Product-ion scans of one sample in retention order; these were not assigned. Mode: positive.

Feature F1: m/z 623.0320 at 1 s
++++ > 50 %: m/z 540.0045 623.0317
+++ 20–50 %: m/z 477.9849 558.0153
++ 5–20 %: m/z 289.9314 331.9452 351.9519 393.9638 413.9714 415.9665 455.9833 457.9787 475.9900 541.0060
+ ≤ 5 %: m/z 333.9405 353.9483 373.9583 395.9594

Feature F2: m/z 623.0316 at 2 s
++++ > 50 %: m/z 540.0045 623.0318
+++ 20–50 %: m/z 393.9645 477.9859 558.0156
++ 5–20 %: m/z 289.9321 331.9445 351.9519 413.9716 415.9674 455.9834 457.9800 475.9905 541.0057
+ ≤ 5 %: m/z 269.9239 287.9357 373.9577 478.9838

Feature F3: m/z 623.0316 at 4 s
++++ > 50 %: m/z 540.0045 623.0319
+++ 20–50 %: m/z 477.9860 558.0159
++ 5–20 %: m/z 289.9323 331.9443 351.9510 393.9639 413.9716 415.9666 455.9836 457.9788 475.9909 541.0073
+ ≤ 5 %: m/z 269.9239 291.9271 353.9476 395.9591

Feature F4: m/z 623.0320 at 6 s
++++ > 50 %: m/z 540.0042 623.0319
+++ 20–50 %: m/z 477.9860 558.0153
++ 5–20 %: m/z 289.9312 331.9444 351.9510 393.9637 413.9712 415.9675 455.9828 457.9795 475.9893 541.0079
+ ≤ 5 %: m/z 269.9246 353.9467 373.9571 478.9843

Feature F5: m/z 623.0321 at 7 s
++++ > 50 %: m/z 540.0040 623.0319
+++ 20–50 %: m/z 393.9638 475.9903 477.9860 558.0160
++ 5–20 %: m/z 289.9315 331.9445 351.9515 413.9713 415.9675 455.9828 457.9794 541.0068
+ ≤ 5 %: m/z 269.9253 287.9356 353.9476 478.9841

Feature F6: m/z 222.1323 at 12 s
++++ > 50 %: m/z 162.0694
+++ 20–50 %: m/z 144.0570 147.0446
++ 5–20 %: m/z 115.0267 117.0429 121.0384 134.0714 145.0417 146.0374 163.0731
+ ≤ 5 %: m/z 91.0234 93.0392 119.0467 120.0546 135.0568 148.0474 160.0528 161.0611

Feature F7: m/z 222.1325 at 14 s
++++ > 50 %: m/z 162.0695
+++ 20–50 %: m/z 144.0571 147.0449
++ 5–20 %: m/z 115.0272 117.0426 119.0462 121.0383 134.0718 145.0416 146.0370 160.0536 163.0728
+ ≤ 5 %: m/z 91.0235 93.0391 94.0349 120.0543 135.0561 148.0486

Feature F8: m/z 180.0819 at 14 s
++++ > 50 %: m/z 162.0696
+++ 20–50 %: m/z 91.0238 115.0269 117.0422 119.0459 134.0717 144.0569 146.0364 147.0440
++ 5–20 %: m/z 93.0397 103.0246 105.0407 118.0388 121.0385 132.0567 145.0411 160.0541 163.0742

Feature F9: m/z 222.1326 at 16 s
++++ > 50 %: m/z 162.0695
+++ 20–50 %: m/z 144.0571 147.0445
++ 5–20 %: m/z 93.0394 115.0271 117.0425 121.0382 134.0715 145.0413 146.0365 163.0728
+ ≤ 5 %: m/z 91.0233 94.0353 119.0461 120.0539 135.0558 160.0537 161.0600

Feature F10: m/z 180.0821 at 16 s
++++ > 50 %: m/z 162.0697
+++ 20–50 %: m/z 91.0236 105.0410 115.0271 117.0419 118.0379 119.0465 134.0717 144.0574 146.0371 147.0438
++ 5–20 %: m/z 103.0258 120.0530 121.0382 133.0390 145.0410 160.0524 163.0727

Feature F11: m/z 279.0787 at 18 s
++++ > 50 %: m/z 162.0697
+++ 20–50 %: m/z 108.0163 124.0609 155.9891 204.0259
++ 5–20 %: m/z 92.0192 121.0383 134.0716 144.0573 147.0445 186.0135 213.0964 279.0780
+ ≤ 5 %: m/z 117.0431 120.0546 122.0448 125.0636 145.0417

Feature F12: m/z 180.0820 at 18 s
++++ > 50 %: m/z 105.0420 115.0274 121.0382 162.0701
+++ 20–50 %: m/z 91.0235 117.0406 119.0455 133.0403 134.0720 144.0572 146.0361 147.0437 164.0497
++ 5–20 %: m/z 93.0387 103.0258 107.0208 118.0393 145.0404

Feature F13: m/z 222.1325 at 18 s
++++ > 50 %: m/z 162.0697
+++ 20–50 %: m/z 144.0573 147.0444
++ 5–20 %: m/z 91.0236 93.0396 115.0270 117.0426 119.0464 121.0383 134.0718 145.0412 146.0375 160.0542 163.0727
+ ≤ 5 %: m/z 94.0351 118.0397 120.0541 135.0560

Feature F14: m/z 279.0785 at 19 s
++++ > 50 %: m/z 108.0162 124.0609 162.0697
+++ 20–50 %: m/z 92.0189 155.9892 186.0132 204.0260
++ 5–20 %: m/z 95.0302 122.0446 125.0633 144.0571 147.0449 213.0962 277.0022 279.0786
+ ≤ 5 %: m/z 110.0322 123.0520 134.0721

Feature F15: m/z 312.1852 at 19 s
++++ > 50 %: m/z 213.0738
++ 5–20 %: m/z 100.0831 107.0208 119.0220 167.0646 185.0763 195.0618 214.0775
+ ≤ 5 %: m/z 83.0532 129.0432 142.0537 157.0422 157.0789 170.0515 186.0797 198.0490 206.1362 312.1844

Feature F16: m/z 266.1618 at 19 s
++++ > 50 %: m/z 162.0697
+++ 20–50 %: m/z 134.0711 147.0448
++ 5–20 %: m/z 91.0235 93.0395 98.0303 105.0416 117.0430 121.0386 135.0554 144.0571 145.0418 146.0375 152.0843 160.0527 163.0736 206.0636
+ ≤ 5 %: m/z 132.0567

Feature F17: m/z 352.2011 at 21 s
++++ > 50 %: m/z 266.1234 352.2011
+++ 20–50 %: m/z 131.0240
++ 5–20 %: m/z 91.0238 105.0410 119.0585 121.0386 147.0442 162.0698 209.9498 211.9485 226.9778 228.9753 232.1172 264.1053 267.1268 307.8989 309.8984

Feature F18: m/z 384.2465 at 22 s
++++ > 50 %: m/z 135.0556 384.2463
+++ 20–50 %: m/z 302.1643
++ 5–20 %: m/z 107.0210 136.0583 143.0622 267.1251
+ ≤ 5 %: m/z 105.0414 109.0369 119.0600 129.0457 131.0610 149.0732 155.0625 156.1162 241.1061 303.1674 382.1860

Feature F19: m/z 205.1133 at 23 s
++++ > 50 %: m/z 121.0624
+++ 20–50 %: m/z 134.0713
++ 5–20 %: m/z 79.0224 91.0248 103.0266 105.0406 106.0359 107.0207 116.0320 117.0434 120.0536 121.0375 122.0668 128.0368 129.0439 135.0774 147.0436 148.0907

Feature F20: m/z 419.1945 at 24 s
++++ > 50 %: m/z 194.0452 236.0585 254.0695
++ 5–20 %: m/z 123.9953 130.0963 195.0480 213.0731 224.0568 235.0740 237.0610 242.0697 255.0744 261.0960 271.0966 401.1815 417.1871 417.2136 419.1979

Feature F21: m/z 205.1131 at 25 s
++++ > 50 %: m/z 121.0620
+++ 20–50 %: m/z 134.0710
++ 5–20 %: m/z 91.0234 105.0412 106.0365 120.0543 122.0672 128.0355 129.0437 131.0576 135.0772 148.0880 178.0605
+ ≤ 5 %: m/z 79.0214 115.0268 117.0421 133.0380 141.0453

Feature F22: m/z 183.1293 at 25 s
++++ > 50 %: m/z 72.0468
++ 5–20 %: m/z 79.0211 81.0363 91.0243 95.0545 97.9375 113.9362 117.0408 121.0377 128.0343 129.0437 141.0454 166.0563
+ ≤ 5 %: m/z 73.0511 119.0591 152.0383 155.0621 165.9575

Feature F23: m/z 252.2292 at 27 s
++++ > 50 %: m/z 252.2291
+++ 20–50 %: m/z 125.0815 170.1443 222.0749
++ 5–20 %: m/z 71.0267 79.0220 83.0540 88.0560 91.0237 93.0395 105.0412 223.0788
+ ≤ 5 %: m/z 104.0424 107.0562 126.0821 167.0645 171.1472 207.1684

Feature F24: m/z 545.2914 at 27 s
++++ > 50 %: m/z 471.2157
+++ 20–50 %: m/z 331.0899 472.2194 545.2911
++ 5–20 %: m/z 142.0616 167.0103 169.0264 318.0826 332.0937 345.1076 373.1399 387.1562 401.1706 459.2151 527.2802
+ ≤ 5 %: m/z 227.0352 473.2211 543.2842

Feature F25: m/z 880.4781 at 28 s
++++ > 50 %: m/z 439.3115 442.1595
+++ 20–50 %: m/z 243.1555 357.1026 443.1626 880.4779
++ 5–20 %: m/z 100.0829 116.0431 156.0800 182.0979 306.2327 312.2067 339.0927 395.3210 421.3001 440.3145 444.1604 753.3755

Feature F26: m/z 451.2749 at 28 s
++++ > 50 %: m/z 114.1002
+++ 20–50 %: m/z 121.0384 140.0825 158.0944 168.0806
++ 5–20 %: m/z 86.0642 115.1035 131.0239 135.0555 162.0690 163.0546 210.1310 290.1272 332.1761 449.2446
+ ≤ 5 %: m/z 72.0467 348.1706 448.3338

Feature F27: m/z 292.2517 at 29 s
++++ > 50 %: m/z 219.1577
+++ 20–50 %: m/z 203.1247
++ 5–20 %: m/z 220.1610
+ ≤ 5 %: m/z 204.1289 210.1097

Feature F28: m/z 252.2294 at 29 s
++++ > 50 %: m/z 145.0415 147.0448 162.0694
+++ 20–50 %: m/z 115.0266 117.0428 134.0720 144.0575 190.0663 252.2290
++ 5–20 %: m/z 91.0241 120.0552 121.0382 125.0810 146.0375 160.0540 163.0719 170.1446 172.0564

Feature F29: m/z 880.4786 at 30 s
++++ > 50 %: m/z 439.3125 442.1593
+++ 20–50 %: m/z 243.1559 357.1032 443.1623 880.4775
++ 5–20 %: m/z 100.0830 116.0432 306.2325 312.2068 339.0919 358.1062 395.3204 421.3007 440.3155 444.1600 638.3132 753.3747

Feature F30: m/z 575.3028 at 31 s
++++ > 50 %: m/z 473.1965
+++ 20–50 %: m/z 333.0704 474.1990 575.3033
++ 5–20 %: m/z 348.0936 401.1724 417.1676 461.1940 557.2914
+ ≤ 5 %: m/z 185.0226 331.0910 334.0714 380.0876 389.1358 418.1728 475.2029 558.2967 573.2944

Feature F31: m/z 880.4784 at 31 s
++++ > 50 %: m/z 442.1600
+++ 20–50 %: m/z 243.1556 357.1040 439.3122 443.1625 880.4772
++ 5–20 %: m/z 100.0830 116.0435 182.0981 306.2324 312.2070 339.0919 358.1071 395.3205 421.3012 440.3156 444.1595 753.3765

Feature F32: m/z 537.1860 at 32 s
++++ > 50 %: m/z 537.1863
++ 5–20 %: m/z 479.1423 480.1630
+ ≤ 5 %: m/z 100.0829 125.0702 203.1611 221.1745 259.1401 351.0539 353.0332 355.2406 367.0491 392.1431 393.1483 422.1187 434.1547 481.1649 535.2814

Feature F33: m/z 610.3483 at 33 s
++++ > 50 %: m/z 114.1005 158.0955
+++ 20–50 %: m/z 131.0240 168.0811 322.1335 529.2963 610.3467
++ 5–20 %: m/z 115.1035 140.0828 182.1351 210.1321 323.1362 530.2982
+ ≤ 5 %: m/z 86.0653 159.0993 169.0847 211.1378 289.2010

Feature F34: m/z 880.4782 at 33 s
++++ > 50 %: m/z 442.1601
+++ 20–50 %: m/z 243.1559 357.1038 395.3203 439.3122 443.1627 880.4786
++ 5–20 %: m/z 100.0827 116.0436 150.0685 306.2323 312.2066 339.0925 358.1062 421.3020 440.3152 444.1613 753.3772

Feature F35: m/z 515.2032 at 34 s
++++ > 50 %: m/z 182.0074 200.0191
+++ 20–50 %: m/z 327.0556 345.0670
++ 5–20 %: m/z 146.0212 201.0220 202.0160 242.0345 299.0578 513.2737 515.2075
+ ≤ 5 %: m/z 162.0697 183.0101 287.0207 328.0565 363.0761 433.2540 435.2643

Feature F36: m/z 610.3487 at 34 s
++++ > 50 %: m/z 114.1006 529.2958
+++ 20–50 %: m/z 158.0952 530.2997
++ 5–20 %: m/z 131.0240 140.0832 168.0806 210.1309 322.1339 323.1355 610.3493
+ ≤ 5 %: m/z 86.0648 115.1042 159.0977 182.1348 211.1360 289.1999 531.2995

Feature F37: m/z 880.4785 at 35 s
++++ > 50 %: m/z 442.1600
+++ 20–50 %: m/z 243.1557 357.1039 395.3206 439.3127 443.1621 880.4777
++ 5–20 %: m/z 100.0826 116.0437 306.2325 312.2068 339.0926 358.1069 421.3024 440.3152 444.1597 638.3122 753.3771

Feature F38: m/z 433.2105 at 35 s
++++ > 50 %: m/z 194.0449 236.0587 268.0871
++ 5–20 %: m/z 123.9955 195.0474 224.0579 237.0617 238.0568 256.0865 269.0901 285.1149 433.2117
+ ≤ 5 %: m/z 182.0432 208.0615 253.0874 270.0863 401.1826 431.2361

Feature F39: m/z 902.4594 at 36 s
++++ > 50 %: m/z 902.4604
+++ 20–50 %: m/z 464.1435
++ 5–20 %: m/z 379.0849 465.1478 547.2407 660.2961 775.3591 776.3608 787.3879
+ ≤ 5 %: m/z 156.0798 243.1568 461.2952 575.2385 690.3025 788.3972 789.4068 817.4094 874.4661

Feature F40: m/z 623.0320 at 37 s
++++ > 50 %: m/z 540.0047 623.0322
+++ 20–50 %: m/z 475.9911 477.9863 558.0151
++ 5–20 %: m/z 289.9314 331.9438 351.9527 393.9648 413.9714 415.9680 455.9832 457.9791 541.0068
+ ≤ 5 %: m/z 287.9358

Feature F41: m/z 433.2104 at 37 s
++++ > 50 %: m/z 236.0592 268.0873
+++ 20–50 %: m/z 194.0450
++ 5–20 %: m/z 123.9958 137.0719 195.0483 224.0581 237.0622 238.0573 256.0864 269.0910 285.1136 431.2320 433.2104
+ ≤ 5 %: m/z 105.0407 182.0445 270.0839 401.1826

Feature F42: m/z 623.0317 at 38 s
++++ > 50 %: m/z 540.0040 623.0320
+++ 20–50 %: m/z 393.9634 455.9829 475.9897 477.9856 558.0156
++ 5–20 %: m/z 289.9310 331.9447 351.9518 353.9487 413.9708 415.9670 457.9794 541.0073
+ ≤ 5 %: m/z 269.9232 287.9353 290.9159

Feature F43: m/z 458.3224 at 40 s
++++ > 50 %: m/z 219.1578
+++ 20–50 %: m/z 162.0699
++ 5–20 %: m/z 203.1251 220.1613
+ ≤ 5 %: m/z 163.0733 222.1322

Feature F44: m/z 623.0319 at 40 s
++++ > 50 %: m/z 540.0041 623.0319
+++ 20–50 %: m/z 477.9857 558.0154
++ 5–20 %: m/z 331.9447 351.9532 393.9646 413.9712 415.9669 455.9832 475.9907 541.0066
+ ≤ 5 %: m/z 289.9318 457.9793

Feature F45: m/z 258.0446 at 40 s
++++ > 50 %: m/z 107.0208
+++ 20–50 %: m/z 151.9937
++ 5–20 %: m/z 79.0217 108.0237 135.9977
+ ≤ 5 %: m/z 91.0239 141.0467 152.9960 163.9946 215.0684

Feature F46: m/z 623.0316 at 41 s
++++ > 50 %: m/z 540.0043 623.0323
+++ 20–50 %: m/z 393.9646 475.9894 477.9855 558.0155
++ 5–20 %: m/z 289.9317 331.9442 351.9520 413.9717 415.9683 455.9834 457.9799 541.0064
+ ≤ 5 %: m/z 269.9247 287.9366 311.9363 353.9481

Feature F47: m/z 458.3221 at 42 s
++++ > 50 %: m/z 219.1579
+++ 20–50 %: m/z 162.0697
++ 5–20 %: m/z 203.1247 220.1613 358.1905 456.2683
+ ≤ 5 %: m/z 116.0433 134.0724 163.0737 222.1330 244.0986 359.1945 360.1691

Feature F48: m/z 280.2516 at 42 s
++++ > 50 %: m/z 280.2507
+++ 20–50 %: m/z 215.0687
++ 5–20 %: m/z 124.0863 153.0925 216.0723 243.0658 244.0722 261.0768 262.2401
+ ≤ 5 %: m/z 91.0229 133.0037 136.0887 150.1040 203.0659 205.0852 233.0796 262.0814 263.2435

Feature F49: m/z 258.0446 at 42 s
++++ > 50 %: m/z 107.0207
+++ 20–50 %: m/z 151.9934
++ 5–20 %: m/z 79.0212 108.0239 135.9962
+ ≤ 5 %: m/z 77.0051 129.0451 131.0241 141.0484 145.0753 215.0693

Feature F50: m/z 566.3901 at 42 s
++++ > 50 %: m/z 114.0640 142.0625
+++ 20–50 %: m/z 225.1085 257.1354 287.0758
++ 5–20 %: m/z 86.0662 114.0996 115.0678 143.0653 181.0787 210.1311 294.1699 308.1873 356.2454 487.2851 563.2635 563.3735 564.3782

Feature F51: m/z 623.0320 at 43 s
++++ > 50 %: m/z 540.0040 623.0319
+++ 20–50 %: m/z 475.9901 477.9856 558.0150
++ 5–20 %: m/z 289.9314 331.9447 351.9503 393.9638 413.9703 415.9674 455.9831 541.0075
+ ≤ 5 %: m/z 269.9247 287.9355 333.9402 457.9785 478.9852

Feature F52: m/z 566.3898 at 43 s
++++ > 50 %: m/z 114.0640 142.0621
+++ 20–50 %: m/z 225.1075
++ 5–20 %: m/z 114.1010 143.0661 153.0782 181.0773 210.1312 213.1070 226.1082 257.1353 287.0751 294.1690 308.1847 421.2751 487.2866 563.3673
+ ≤ 5 %: m/z 322.1660

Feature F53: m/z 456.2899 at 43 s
++++ > 50 %: m/z 219.1580 358.1911
+++ 20–50 %: m/z 116.0434 162.0701 244.0981
++ 5–20 %: m/z 113.0681 134.0716 137.0720 145.0777 169.0998 203.1248 220.1611 302.1595 359.1918 376.1620
+ ≤ 5 %: m/z 95.0552 131.0598 360.1682

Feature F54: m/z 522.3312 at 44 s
++++ > 50 %: m/z 114.0639 142.0622
+++ 20–50 %: m/z 348.1802 463.2497
++ 5–20 %: m/z 100.0826 107.0202 107.0573 115.0675 116.0434 143.0660 144.0423 257.1358 349.1844 464.2537 519.2395 519.2834 519.3217 520.2978

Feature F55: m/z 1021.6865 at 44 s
++++ > 50 %: m/z 142.0622 257.1359 356.2461
+++ 20–50 %: m/z 114.0639 326.1980
++ 5–20 %: m/z 143.0650 211.1262 241.1751 258.1377 357.2495 566.3892 567.3897 666.4333 667.4362 781.4962 782.4976
+ ≤ 5 %: m/z 242.1788 327.2014

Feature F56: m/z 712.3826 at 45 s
++++ > 50 %: m/z 216.0851
+++ 20–50 %: m/z 712.3812
++ 5–20 %: m/z 86.0651 144.0781 217.0885 244.1185 391.2153
+ ≤ 5 %: m/z 134.0725 245.1220 306.1223 588.2442 616.2394

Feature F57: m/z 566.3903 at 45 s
++++ > 50 %: m/z 114.0639 142.0619
+++ 20–50 %: m/z 225.1062 257.1356 308.1844 487.2845
++ 5–20 %: m/z 95.0543 100.0830 114.0990 117.0433 143.0648 162.0702 181.0781 271.1306 294.1707 317.1269 326.1988 563.3100

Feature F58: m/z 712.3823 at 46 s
++++ > 50 %: m/z 216.0852
+++ 20–50 %: m/z 712.3820
++ 5–20 %: m/z 86.0649 144.0783 217.0885 244.1183 391.2165
+ ≤ 5 %: m/z 245.1214 335.2096

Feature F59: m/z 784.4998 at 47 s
++++ > 50 %: m/z 298.1652 393.2433 411.2548 524.3423 637.4277 671.4131 784.4984
+++ 20–50 %: m/z 183.1296 211.1271 280.1539 314.1965 383.2587 412.2574 525.3459 558.3276 638.4296 653.4023 672.4166

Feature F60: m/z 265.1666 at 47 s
++++ > 50 %: m/z 265.1666
++ 5–20 %: m/z 79.0207 93.0384 105.0425 115.0274 117.0436 119.0591 121.0389 123.0530 131.0573 133.0788 135.0553 136.0638 137.0704 149.0720 175.0370 178.0586 181.0821

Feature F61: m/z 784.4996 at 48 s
++++ > 50 %: m/z 298.1649 393.2434 411.2548 524.3423
+++ 20–50 %: m/z 183.1295 211.1271 280.1532 314.1977 383.2589 412.2573 496.3470 525.3456 540.3168 558.3267 637.4289 653.4022 671.4136 784.4979

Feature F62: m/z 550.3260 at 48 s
++++ > 50 %: m/z 100.0827 306.1376
+++ 20–50 %: m/z 131.0238
++ 5–20 %: m/z 101.0863 132.0275 176.0871 199.1619 227.1596 307.1412 423.2229 550.3250
+ ≤ 5 %: m/z 86.0649 103.0247 114.0634 114.1003 142.0631 424.2258 437.2386

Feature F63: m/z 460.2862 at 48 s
++++ > 50 %: m/z 100.0829
+++ 20–50 %: m/z 244.0974 376.1625 460.2843
++ 5–20 %: m/z 101.0861 121.0764 146.0935 245.1013 246.1124 309.2121 377.1671 407.2876 458.2475
+ ≤ 5 %: m/z 131.0594 135.0919 307.1969 358.1499 425.2999

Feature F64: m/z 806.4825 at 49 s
++++ > 50 %: m/z 806.4825
+ ≤ 5 %: m/z 335.2091 345.1965 347.1748 399.1085 411.7190 412.2209 481.2903 483.2992 778.4850 779.4839 788.4734 789.4694

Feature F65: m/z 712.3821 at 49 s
++++ > 50 %: m/z 216.0852
+++ 20–50 %: m/z 712.3793
++ 5–20 %: m/z 86.0650 144.0787 217.0887 244.1182 335.2099 391.2118 391.2397 399.1168 400.1186 411.7206
+ ≤ 5 %: m/z 134.0722 135.0559 335.0766 363.2086 365.2226 401.1824

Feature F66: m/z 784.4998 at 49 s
++++ > 50 %: m/z 298.1652 393.2429 411.2546 524.3424
+++ 20–50 %: m/z 183.1296 211.1270 280.1534 314.1975 383.2578 412.2577 525.3450 558.3292 637.4279 671.4146 784.4991
++ 5–20 %: m/z 227.1594 540.3165 672.4166

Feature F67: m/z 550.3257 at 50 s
++++ > 50 %: m/z 100.0829 131.0239 306.1385
+++ 20–50 %: m/z 114.0640 142.0626
++ 5–20 %: m/z 86.0646 101.0859 132.0274 176.0865 199.1618 227.1595 307.1407 423.2222 437.2381 438.2393 550.3260
+ ≤ 5 %: m/z 103.0252 236.0582

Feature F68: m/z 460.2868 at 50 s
++++ > 50 %: m/z 100.0829 244.0976
+++ 20–50 %: m/z 376.1615 460.2814
++ 5–20 %: m/z 101.0855 121.0747 146.0938 185.0762 245.1028 246.1122 309.2100 325.2079 358.1498 377.1666 407.2895 458.2446
+ ≤ 5 %: m/z 137.1083 145.0776

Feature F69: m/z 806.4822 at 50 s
++++ > 50 %: m/z 806.4820
+ ≤ 5 %: m/z 114.0655 335.2115 357.1981 375.1171 375.2077 381.2033 391.2394 398.2310 399.1129 411.7212 412.2217 463.1454 481.2850 778.4889 788.4718 789.4717 803.4459

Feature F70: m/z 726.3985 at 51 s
++++ > 50 %: m/z 100.0828 216.0851 726.3975
++ 5–20 %: m/z 144.0781 217.0885 218.1221 244.1185 405.2332
+ ≤ 5 %: m/z 101.0864 131.0239 188.0879 245.1218 406.2348 581.2847

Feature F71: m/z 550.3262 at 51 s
++++ > 50 %: m/z 100.0830 131.0240 306.1382
+++ 20–50 %: m/z 114.0643 142.0623 307.1417 437.2373
++ 5–20 %: m/z 86.0654 101.0858 176.0871 199.1625 227.1592 236.0597 438.2435 550.3253
+ ≤ 5 %: m/z 132.0278 268.0884 423.2211

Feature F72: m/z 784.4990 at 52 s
++++ > 50 %: m/z 298.1660 393.2444 411.2552 524.3406 671.4152
+++ 20–50 %: m/z 183.1292 211.1267 227.1598 280.1536 314.1989 358.2051 383.2622 445.2415 525.3446 558.3279 637.4288 672.4174 784.5006

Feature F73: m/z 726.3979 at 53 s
++++ > 50 %: m/z 100.0828 216.0852 726.3981
++ 5–20 %: m/z 144.0779 217.0887 218.1216 244.1178 405.2339
+ ≤ 5 %: m/z 101.0861 131.0246 188.0888 245.1222 406.2364 581.2831

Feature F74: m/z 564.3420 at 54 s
++++ > 50 %: m/z 114.1005 306.1379
+++ 20–50 %: m/z 100.0830 131.0240 437.2383 564.3425
++ 5–20 %: m/z 86.0651 114.0641 115.1036 142.0624 307.1415 438.2413
+ ≤ 5 %: m/z 101.0861 132.0276 176.0867

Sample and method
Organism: Moorena bouillonii
Acquired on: impact HD
Latitude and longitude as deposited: 13.44 N, 144.64 E
Extract: dichloromethane-methanol (2:1)
Material: cyanobacterial biomass
Setting: Guam
Shrimp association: nonshrimp
Project: Moorena bouillonii extracts
